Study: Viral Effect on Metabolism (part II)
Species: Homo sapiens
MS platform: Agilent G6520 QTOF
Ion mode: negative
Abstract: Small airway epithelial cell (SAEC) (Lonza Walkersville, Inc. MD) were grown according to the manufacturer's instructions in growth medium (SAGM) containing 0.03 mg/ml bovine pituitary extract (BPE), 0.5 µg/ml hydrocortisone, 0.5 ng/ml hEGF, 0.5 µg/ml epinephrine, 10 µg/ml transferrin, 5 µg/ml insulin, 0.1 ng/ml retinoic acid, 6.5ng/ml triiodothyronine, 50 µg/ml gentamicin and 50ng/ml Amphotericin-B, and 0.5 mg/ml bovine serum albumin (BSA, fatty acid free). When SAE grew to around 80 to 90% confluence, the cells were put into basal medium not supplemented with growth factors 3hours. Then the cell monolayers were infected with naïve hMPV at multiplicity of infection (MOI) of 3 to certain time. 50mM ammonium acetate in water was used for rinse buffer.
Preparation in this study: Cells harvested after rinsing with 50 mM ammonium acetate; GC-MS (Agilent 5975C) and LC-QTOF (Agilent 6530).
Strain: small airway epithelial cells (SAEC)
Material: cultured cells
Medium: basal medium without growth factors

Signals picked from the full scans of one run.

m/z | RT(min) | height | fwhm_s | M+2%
288.915 | 24.06 | 1.6e3 | 8 | -
450.312 | 24.06 | 1.2e3 | 36 | -
196.907 | 24.07 | 1.7e3 | 13 | -
259.921 | 24.09 | 2.2e3 | 268 | -
195.034 | 24.12 | 1.6e3 | 87 | -
380.903 | 24.17 | 1.5e3 | 118 | -
475.841 | 24.19 | 1.7e3 | 214 | -
312.901 | 24.19 | 1.3e3 | 33 | -
338.896 | 24.21 | 3.5e3 | 260 | -
967.999 | 24.21 | 2.9e3 | 5 | -
337.234 | 24.21 | 2.1e3 | 14 | -
1041.038 | 24.21 | 2.0e3 | 5 | -
253.217 | 24.21 | 1.8e3 | 7 | -
1062.019 | 24.21 | 1.5e3 | 343 | -
241.217 | 24.21 | 1.4e3 | 76 | -
171.139 | 24.21 | 1.4e3 | 74 | -
254.022 | 24.21 | 1.4e3 | 25 | -
997.011 | 24.21 | 1.4e3 | 5 | -
957.969 | 24.21 | 1.2e3 | 8 | -
192.070 | 24.22 | 1.5e3 | 260 | -
456.831 | 24.24 | 1.7e3 | 229 | -
318.888 | 24.26 | 1.9e3 | 239 | -
116.998 | 24.34 | 1.3e3 | 37 | -
297.031 | 24.37 | 1.2e3 | 19 | -
274.881 | 24.41 | 2.8e3 | 222 | -
178.986 | 24.41 | 1.2e3 | 8 | -
195.034 | 24.47 | 1.8e3 | 30 | -
196.904 | 24.47 | 1.7e3 | 42 | -
249.024 | 24.49 | 3.0e3 | 117 | -
435.283 | 24.49 | 1.8e3 | 36 | -
270.934 | 24.49 | 1.4e3 | 96 | -
307.019 | 24.49 | 1.2e3 | 11 | -
325.021 | 24.51 | 1.6e3 | 27 | -
398.863 | 24.52 | 2.0e3 | 215 | -
286.048 | 24.52 | 1.7e3 | 139 | -
255.022 | 24.54 | 1.6e3 | 12 | -
312.898 | 24.54 | 1.2e3 | 28 | -
345.013 | 24.56 | 2.0e3 | 127 | -
475.303 | 24.57 | 1.2e3 | 22 | -
176.931 | 24.59 | 2.8e3 | 92 | -
270.881 | 24.64 | 2.1e3 | 53 | -
358.879 | 24.64 | 2.1e3 | 290 | -
254.022 | 24.66 | 1.3e3 | 45 | -
339.029 | 24.67 | 1.3e3 | 4 | -
463.290 | 24.67 | 1.2e3 | 24 | -
253.067 | 24.71 | 2.6e3 | 6 | -
254.958 | 24.71 | 1.3e3 | 39 | -
263.040 | 24.72 | 1.8e3 | 19 | -
255.022 | 24.72 | 1.7e3 | 13 | -
312.903 | 24.72 | 1.2e3 | 11 | -
448.982 | 24.74 | 1.2e3 | 9 | -
176.979 | 24.76 | 1.3e3 | 21 | -
307.018 | 24.77 | 1.3e3 | 28 | -
312.901 | 24.77 | 1.2e3 | 36 | -
345.010 | 24.79 | 1.8e3 | 7 | -
304.170 | 24.82 | 1.2e3 | 45 | -
356.994 | 24.86 | 2.7e3 | 267 | -
339.030 | 24.86 | 1.4e3 | 23 | -
248.972 | 24.87 | 1.6e3 | 78 | -
132.995 | 24.87 | 1.3e3 | 7 | -
591.336 | 24.87 | 1.3e3 | 41 | -
881.025 | 24.89 | 1.4e3 | 348 | -
198.956 | 24.89 | 1.2e3 | 16 | -
434.970 | 24.92 | 2.1e3 | 230 | -
263.039 | 24.92 | 1.7e3 | 57 | -
325.019 | 24.94 | 1.9e3 | 11 | -
174.059 | 24.96 | 2.5e3 | 282 | -
198.954 | 24.96 | 1.3e3 | 8 | -
450.309 | 24.96 | 1.2e3 | 10 | -
288.914 | 24.97 | 1.6e3 | 9 | -
286.102 | 24.97 | 1.4e3 | 25 | -
430.834 | 24.97 | 1.2e3 | 75 | -
311.901 | 24.99 | 1.4e3 | 83 | -
168.966 | 24.99 | 1.3e3 | 13 | -
450.315 | 25.01 | 1.3e3 | 27 | -
352.857 | 25.02 | 3.0e3 | 230 | -
414.873 | 25.02 | 2.2e3 | 234 | -
271.079 | 25.02 | 1.7e3 | 18 | -
351.096 | 25.02 | 1.2e3 | 41 | -
370.868 | 25.04 | 3.0e3 | 206 | -
448.986 | 25.04 | 1.3e3 | 159 | -
255.024 | 25.06 | 1.6e3 | 38 | -
207.200 | 25.06 | 1.1e3 | 98 | -
391.244 | 25.11 | 1.3e3 | 22 | -
395.867 | 25.12 | 2.2e3 | 182 | -
225.077 | 25.14 | 1.2e3 | 51 | -
176.979 | 25.19 | 1.2e3 | 28 | -
459.311 | 25.24 | 2.1e3 | 185 | -
327.013 | 25.26 | 1.2e3 | 45 | -
271.078 | 25.27 | 1.9e3 | 41 | -
192.903 | 25.29 | 2.7e3 | 375 | -
412.824 | 25.29 | 1.7e3 | 184 | -
255.021 | 25.29 | 1.6e3 | 16 | -
204.914 | 25.32 | 1.2e3 | 79 | -
216.918 | 25.32 | 1.2e3 | 10 | -
534.807 | 25.34 | 2.0e3 | 212 | -
209.069 | 25.37 | 2.9e3 | 412 | -
254.023 | 25.41 | 1.5e3 | 31 | -
178.984 | 25.41 | 1.2e3 | 27 | -
450.311 | 25.42 | 1.4e3 | 65 | -
168.964 | 25.44 | 1.8e3 | 170 | -
205.052 | 25.44 | 1.5e3 | 8 | -
473.845 | 25.44 | 1.2e3 | 94 | -
270.881 | 25.47 | 2.2e3 | 86 | -
195.034 | 25.49 | 2.0e3 | 106 | -
196.904 | 25.49 | 1.8e3 | 51 | -
186.975 | 25.51 | 3.9e3 | 359 | -
475.300 | 25.51 | 1.3e3 | 61 | -
390.964 | 25.54 | 1.5e3 | 75 | -
780.028 | 25.56 | 1.2e3 | 181 | -
176.929 | 25.57 | 2.8e3 | 8 | -
180.995 | 25.61 | 1.3e3 | 18 | -
293.891 | 25.62 | 3.0e3 | 231 | -
448.986 | 25.62 | 1.2e3 | 56 | -
176.979 | 25.64 | 1.2e3 | 25 | -
207.200 | 25.66 | 1.2e3 | 14 | -
198.957 | 25.72 | 1.6e3 | 47 | -
434.967 | 25.72 | 1.4e3 | 8 | -
476.839 | 25.72 | 1.3e3 | 226 | -
254.021 | 25.77 | 1.4e3 | 21 | -
176.931 | 25.79 | 2.5e3 | 69 | -
312.900 | 25.79 | 1.5e3 | 64 | -
459.307 | 25.82 | 2.1e3 | 7 | -
263.038 | 25.82 | 2.0e3 | 45 | -
288.911 | 25.82 | 1.7e3 | 31 | -
591.336 | 25.82 | 1.5e3 | 41 | -
260.918 | 25.84 | 1.3e3 | 8 | -
418.254 | 25.84 | 1.2e3 | 10 | -
354.855 | 25.92 | 1.3e3 | 124 | -
983.998 | 25.92 | 1.2e3 | 104 | -
271.081 | 25.94 | 1.8e3 | 8 | -
294.890 | 25.96 | 2.5e3 | 231 | -
132.997 | 25.97 | 1.8e3 | 33 | -
288.911 | 25.99 | 1.9e3 | 41 | -
168.964 | 26.01 | 2.0e3 | 69 | -
254.906 | 26.01 | 2.0e3 | 135 | -
412.821 | 26.02 | 1.5e3 | 12 | -
311.899 | 26.02 | 1.2e3 | 8 | -
120.036 | 26.04 | 2.5e3 | 9 | -
260.920 | 26.06 | 1.6e3 | 29 | -
475.299 | 26.09 | 1.3e3 | 43 | -
214.914 | 26.11 | 2.5e3 | 252 | -
198.954 | 26.11 | 1.3e3 | 62 | -
313.988 | 26.11 | 1.2e3 | 64 | -
395.868 | 26.14 | 1.8e3 | 39 | -
412.825 | 26.14 | 1.6e3 | 30 | -
311.902 | 26.14 | 1.4e3 | 36 | -
216.919 | 26.14 | 1.2e3 | 44 | -
263.043 | 26.16 | 1.3e3 | 10 | -
430.834 | 26.16 | 1.2e3 | 69 | -
207.200 | 26.16 | 1.2e3 | 9 | -
176.981 | 26.21 | 1.4e3 | 22 | -
254.024 | 26.22 | 1.8e3 | 13 | -
178.983 | 26.31 | 1.1e3 | 37 | -
297.028 | 26.34 | 1.4e3 | 128 | -
257.925 | 26.39 | 2.9e3 | 309 | -
196.904 | 26.41 | 1.5e3 | 8 | -
390.965 | 26.41 | 1.5e3 | 78 | -
398.864 | 26.44 | 1.7e3 | 34 | -
345.013 | 26.46 | 2.7e3 | 119 | -
137.937 | 26.47 | 2.5e3 | 231 | -
380.902 | 26.47 | 1.3e3 | 39 | -
180.997 | 26.47 | 1.2e3 | 20 | -
489.297 | 26.49 | 1.3e3 | 9 | -
307.013 | 26.51 | 1.6e3 | 16 | -
196.906 | 26.51 | 1.4e3 | 12 | -
312.987 | 26.52 | 3.6e3 | 482 | -
249.028 | 26.54 | 3.3e3 | 12 | -
270.881 | 26.54 | 2.0e3 | 39 | -
254.907 | 26.54 | 1.7e3 | 27 | -
260.919 | 26.54 | 1.3e3 | 33 | -
327.015 | 26.56 | 1.6e3 | 30 | -
489.283 | 26.56 | 1.5e3 | 5 | -
783.442 | 26.56 | 1.3e3 | 22 | -
330.997 | 26.57 | 3.1e3 | 184 | -
249.025 | 26.59 | 2.8e3 | 6 | -
781.471 | 26.59 | 1.5e3 | 79 | -
929.545 | 26.59 | 1.4e3 | 28 | -
445.290 | 26.61 | 1.5e3 | 8 | -
271.078 | 26.62 | 2.3e3 | 36 | -
255.024 | 26.64 | 1.9e3 | 76 | -
307.016 | 26.64 | 1.5e3 | 15 | -
273.024 | 26.66 | 1.3e3 | 50 | -
345.086 | 26.66 | 1.2e3 | 14 | -
491.284 | 26.66 | 1.2e3 | 4 | -
116.999 | 26.69 | 1.6e3 | 132 | -
263.042 | 26.69 | 1.4e3 | 20 | -
235.111 | 26.69 | 1.4e3 | 31 | -
297.030 | 26.69 | 1.3e3 | 17 | -
571.242 | 26.71 | 1.7e3 | 21 | -
451.308 | 26.71 | 1.4e3 | 16 | -
274.054 | 26.71 | 1.3e3 | 20 | -
756.459 | 26.72 | 1.9e3 | 69 | -
446.282 | 26.72 | 1.8e3 | 16 | -
168.967 | 26.72 | 1.6e3 | 29 | -
430.251 | 26.72 | 1.4e3 | 20 | -
492.319 | 26.72 | 1.2e3 | 17 | -
301.236 | 26.74 | 2.2e3 | 41 | -
211.064 | 26.74 | 1.2e3 | 55 | -
375.180 | 26.74 | 1.2e3 | 9 | -
